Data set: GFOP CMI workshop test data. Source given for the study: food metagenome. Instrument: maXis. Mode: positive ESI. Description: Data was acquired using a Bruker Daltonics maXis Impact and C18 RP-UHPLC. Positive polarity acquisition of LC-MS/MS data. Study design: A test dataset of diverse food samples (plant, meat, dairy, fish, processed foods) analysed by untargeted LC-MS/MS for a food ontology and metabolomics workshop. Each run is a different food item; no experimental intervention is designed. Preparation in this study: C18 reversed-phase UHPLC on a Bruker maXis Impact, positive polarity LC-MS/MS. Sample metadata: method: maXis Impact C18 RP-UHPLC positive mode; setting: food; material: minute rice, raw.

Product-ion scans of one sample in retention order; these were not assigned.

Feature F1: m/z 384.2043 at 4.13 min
205.1308 999; 183.1493 292; 178.1206 150; 156.1380 138; 206.1354 67

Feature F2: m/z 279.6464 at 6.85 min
184.0722 999; 104.1076 388; 112.9912 316; 124.9992 249; 136.9317 236; 198.9690 225; 149.0125 224; 216.9788 220; 131.0014 208; 180.9564 194; 172.9498 180; 190.9615 152; 162.9453 151; 228.9775 142; 154.9411 138; 86.0975 137; 139.0326 135; 210.9670 83; 185.0712 74; 240.0969 56; 163.0161 52; 258.0401 49

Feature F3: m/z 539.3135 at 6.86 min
483.2482 999; 104.1067 302; 337.2745 258; 484.2555 174; 146.9802 135; 539.3179 96; 337.2093 88; 502.2686 72; 473.1943 70; 502.3290 50; 509.7820 45; 503.3307 42

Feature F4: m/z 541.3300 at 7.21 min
485.2656 999; 104.1062 509; 539.3190 286; 339.2919 168; 486.2697 161; 504.3432 126; 146.9805 117; 541.3286 113; 475.2119 77; 184.0741 54; 511.7870 51; 505.3527 51; 339.2238 46; 476.2169 44

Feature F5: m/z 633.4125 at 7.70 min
597.3943 999; 598.3943 484; 325.2149 380; 579.3843 237; 307.2050 118; 599.3932 104; 580.3867 95; 615.4051 74; 491.3616 61; 561.3735 51; 326.2177 50; 616.4102 45

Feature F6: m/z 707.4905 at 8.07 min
707.4902 999; 247.2042 41

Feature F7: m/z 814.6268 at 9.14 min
184.0730 999; 814.6304 117; 671.5939 103; 672.6023 65; 185.0754 63; 673.6080 46; 631.5665 44

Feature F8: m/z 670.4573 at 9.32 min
670.4545 999; 575.4918 95; 668.4119 51; 667.4045 48

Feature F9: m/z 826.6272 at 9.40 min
184.0721 999; 685.6149 461; 686.6164 173; 687.6265 140; 689.6420 92; 826.6309 81; 185.0769 59; 690.6444 50

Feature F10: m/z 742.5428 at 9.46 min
601.5206 999; 306.2787 472; 602.5254 445; 603.5229 251; 599.5129 158; 308.2929 153; 601.4652 78; 307.2815 63; 184.0752 55; 339.2870 52

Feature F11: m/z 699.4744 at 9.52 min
699.4761 999; 599.5042 359; 603.5276 196; 601.5164 142; 337.2748 111; 602.5192 96; 604.5397 90; 600.5043 70; 265.2518 65; 339.2878 49; 95.0851 40; 263.2383 40; 137.1330 35

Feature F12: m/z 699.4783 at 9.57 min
699.4774 999; 599.5021 246; 601.5115 227; 603.5351 183; 600.5081 155; 263.2344 118; 337.2691 98; 602.5230 86; 604.5453 57; 109.1003 56; 245.2252 47

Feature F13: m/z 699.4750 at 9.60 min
384.3252 999; 401.3530 730; 665.5969 552; 385.3306 311; 699.4739 288; 599.5034 278; 402.3538 218; 666.6022 150; 601.5139 145; 600.5079 134; 603.5319 132; 355.3032 83; 604.5336 65; 105.0688 58; 337.2780 58; 367.2965 55; 263.2321 53; 339.2911 51; 602.5265 50; 356.3058 41

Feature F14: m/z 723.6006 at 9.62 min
723.6006 999; 721.4611 23; 623.4903 23; 603.5316 21

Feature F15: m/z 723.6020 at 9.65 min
723.6022 999; 623.4954 115; 603.5392 73; 310.3164 69; 601.5180 66; 622.4919 62; 721.4756 59

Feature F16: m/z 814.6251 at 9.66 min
184.0729 999; 671.5969 262; 672.6047 132; 814.6284 90; 673.6056 54; 811.6076 51; 185.0756 49

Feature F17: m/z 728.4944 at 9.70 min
728.4982 999; 603.5388 54; 184.0740 43

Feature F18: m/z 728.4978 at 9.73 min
728.4965 999; 727.4818 85; 727.9965 51

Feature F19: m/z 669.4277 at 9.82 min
669.4280 999; 667.4060 207; 646.9334 114; 646.4243 99; 311.2949 59; 575.4934 54; 622.0220 53

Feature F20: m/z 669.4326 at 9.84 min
669.4274 999; 667.3989 180; 646.4355 77; 575.5070 75; 87.0443 65; 573.4822 54

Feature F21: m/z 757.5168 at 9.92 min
757.5169 999; 184.0736 815; 755.4548 108

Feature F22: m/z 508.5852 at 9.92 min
508.5801 999; 254.2869 48; 492.5535 42

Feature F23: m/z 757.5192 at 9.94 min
757.5172 999; 184.0732 755; 755.4509 49; 577.5217 43; 157.1017 40; 124.9994 39; 175.1301 32

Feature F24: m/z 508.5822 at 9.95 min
508.5829 999; 492.5461 32

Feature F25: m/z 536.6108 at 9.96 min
536.6111 999; 282.2811 112; 534.6010 43

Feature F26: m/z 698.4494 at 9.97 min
698.4494 999; 599.5057 264; 601.5200 205; 600.5085 109; 603.5274 94; 602.5209 78; 675.4546 75; 337.2726 67; 575.4995 62; 263.2343 59; 675.9543 57; 121.1002 54; 597.4870 53; 149.1327 52; 598.4931 52; 339.2925 52; 173.0208 45; 184.0739 39; 95.0870 37; 109.1016 35

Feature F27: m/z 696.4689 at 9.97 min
599.5011 999; 601.5264 436; 597.4851 291; 600.5057 283; 263.2336 272; 575.5020 202; 577.5259 196; 603.5336 167; 675.9480 158; 337.2802 144; 603.4922 140; 675.4464 132; 137.1341 129; 693.4384 125

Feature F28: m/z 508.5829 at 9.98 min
508.5817 999; 507.3335 37

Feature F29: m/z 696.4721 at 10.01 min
599.4997 999; 601.5164 434; 600.5001 234; 597.4917 191; 337.2692 172; 577.5229 158; 263.2351 155; 603.5436 136; 95.0832 135; 675.4413 114; 81.0719 95; 149.1295 94; 602.5305 93; 693.4767 92; 575.4930 91; 576.4991 91

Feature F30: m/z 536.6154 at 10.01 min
536.6130 999; 282.2776 105; 534.5891 46; 299.3041 43

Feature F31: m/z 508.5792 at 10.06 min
508.5821 999; 254.2862 45

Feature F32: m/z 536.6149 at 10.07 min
536.6136 999; 282.2781 156; 299.3031 46; 307.1087 35

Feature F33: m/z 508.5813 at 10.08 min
508.5824 999; 508.4845 52; 507.3260 49

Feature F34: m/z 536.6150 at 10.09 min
536.6138 999; 282.2802 190; 283.2832 45; 534.5997 36

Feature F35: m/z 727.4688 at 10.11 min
727.4709 999; 704.4721 47; 604.5427 34; 725.4391 32; 626.5273 31; 685.4475 31

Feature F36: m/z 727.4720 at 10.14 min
727.4711 999; 704.9673 43; 704.4709 42; 705.4775 36; 603.5349 24; 725.4932 21

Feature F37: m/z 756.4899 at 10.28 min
756.4940 999; 184.0729 453; 733.4972 46; 534.3321 26; 733.9847 25; 417.2424 24

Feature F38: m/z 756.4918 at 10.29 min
756.4913 999; 184.0719 250; 733.9978 35; 733.4835 30; 417.2535 22; 185.0744 20; 533.3254 16

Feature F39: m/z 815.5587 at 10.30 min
815.5594 999; 184.0729 489; 671.5940 164; 672.5984 94; 673.6068 49; 185.0759 40; 563.3683 36; 631.5627 35; 447.3018 25; 117.0887 25; 621.4312 24; 389.2468 22; 737.4892 21

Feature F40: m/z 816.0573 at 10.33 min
816.0625 999; 184.0728 522; 814.5496 167; 671.5970 100; 672.6007 89; 673.6050 45; 337.1046 42; 185.0776 31; 389.2534 22

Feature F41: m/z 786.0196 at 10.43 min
184.0727 999; 786.0140 303; 185.0764 54

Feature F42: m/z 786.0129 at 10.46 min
184.0727 999; 786.0131 422; 185.0772 73

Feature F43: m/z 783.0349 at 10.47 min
184.0730 999; 763.0130 63; 649.4152 57; 762.5108 57; 417.2507 51; 591.3657 44; 533.3325 43

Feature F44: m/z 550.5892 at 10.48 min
550.5973 999; 282.2783 114; 296.2520 84; 298.3077 72; 282.3229 61; 281.2961 45

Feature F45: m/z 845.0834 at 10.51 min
845.0817 999; 843.5696 128; 184.0719 84; 282.2796 39; 657.5856 25; 679.4560 23; 621.4207 21; 117.0920 21; 467.3635 20; 389.2604 20; 505.3325 19; 737.5017 19; 447.3055 19; 658.5838 18; 576.5030 17

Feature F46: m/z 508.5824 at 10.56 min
508.5831 999; 507.3327 100

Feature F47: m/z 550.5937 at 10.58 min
550.5930 999; 298.3107 58; 282.2769 49; 282.3117 41; 494.0060 32; 283.3159 24

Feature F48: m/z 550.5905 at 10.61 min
550.5936 999; 298.3108 80; 282.3099 62; 548.5886 33; 299.3123 32; 282.2864 30

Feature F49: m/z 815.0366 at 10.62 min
815.0348 999; 184.0733 180; 533.3320 50; 671.5969 43; 417.2463 37; 591.3629 27; 475.2819 27; 765.4930 27; 791.5198 25; 707.4390 23; 200.1210 23; 87.0437 22; 792.5402 22; 672.5954 20; 649.4059 18; 792.0368 17; 99.0795 16; 813.4794 16; 650.4134 15; 261.1649 15

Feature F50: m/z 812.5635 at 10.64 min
184.0737 999; 591.3736 213; 475.2889 198; 791.5351 184; 671.5966 173; 533.3198 162; 146.9792 154; 672.6058 128; 417.2482 126; 765.4796 124; 87.0432 119; 229.1448 117; 649.4207 115; 341.1905 110; 707.4466 97; 812.5594 97

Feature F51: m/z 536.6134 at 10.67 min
536.6152 999; 282.2796 576; 363.1700 221; 299.3091 178; 283.2803 141; 307.1086 117; 426.7937 77; 336.8039 51

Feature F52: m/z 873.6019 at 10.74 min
873.6013 999; 184.0709 29; 175.1304 28; 575.5121 23; 505.3294 22; 577.5285 21; 595.4819 21; 679.4668 21; 563.3754 21; 506.3342 20; 680.4623 20; 738.5051 19; 186.1198 18; 795.5670 18

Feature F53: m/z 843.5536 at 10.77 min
843.5536 999; 184.0721 66; 591.3793 33; 475.2888 29; 533.3262 29; 87.0452 28; 823.5346 23; 820.5443 22; 765.5010 22; 200.1217 22; 821.5746 21; 649.4153 14

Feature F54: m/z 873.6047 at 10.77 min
873.6004 999; 117.0912 43; 447.2913 40; 184.0728 39; 621.4175 25; 577.5251 25; 157.0992 21; 795.5490 21; 503.3187 20; 261.2180 19; 737.5023 18; 99.0799 18; 564.3723 18

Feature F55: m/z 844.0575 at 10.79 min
844.0565 999; 184.0736 91; 533.3301 47; 591.3682 41; 475.2888 34; 87.0441 27; 820.5484 25; 707.4617 24; 766.5031 22; 592.3734 22; 765.4951 22; 417.2512 20; 319.2097 19; 99.0810 18; 823.5281 18; 649.4257 16

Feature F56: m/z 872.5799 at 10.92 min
872.5749 999; 87.0445 49; 184.0746 47; 475.2820 46; 591.3759 44; 649.4182 39; 707.4569 36; 850.0735 35; 765.4968 32; 200.1195 31; 417.2408 29; 870.5866 26; 869.7199 25; 476.2914 24; 533.3287 24; 261.1601 21; 589.4799 21; 849.5869 20

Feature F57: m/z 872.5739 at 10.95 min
872.5729 999; 707.4591 62; 475.2853 51; 533.3319 47; 417.2488 35; 87.0461 31; 99.0813 29; 649.4028 25; 765.4915 25; 591.3629 24; 157.1230 22; 870.5964 22; 229.1421 21; 184.0724 20; 592.3575 20; 200.1138 19; 577.5223 18; 849.5714 18; 869.7280 18; 476.2937 17

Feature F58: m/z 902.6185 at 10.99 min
902.6211 999; 575.4991 74; 576.5143 41; 117.0903 40; 186.1236 38; 621.4200 33; 389.2515 32; 599.4980 31; 679.4659 31; 175.1333 31; 547.4835 28; 737.4937 26; 447.2880 24; 233.1645 23; 795.5503 21

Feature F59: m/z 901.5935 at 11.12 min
901.5962 999; 575.5029 85; 649.4122 49; 533.3291 48; 417.2401 45; 576.5111 44; 547.4737 43; 475.2917 42; 899.1122 40; 359.2036 36; 591.3707 36; 765.4911 36; 707.4598 33; 599.5015 33; 200.1216 29; 87.0460 19

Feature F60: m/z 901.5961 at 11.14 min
901.5981 999; 533.3251 69; 575.4965 59; 707.4565 44; 649.4064 40; 87.0441 39; 99.0802 37; 157.1223 31; 576.5078 30; 603.5308 29; 881.5864 26; 899.6125 25; 765.5023 24; 475.2886 24; 171.1071 23; 899.1152 23; 547.4700 23; 878.6057 20; 534.3276 19; 599.5035 19
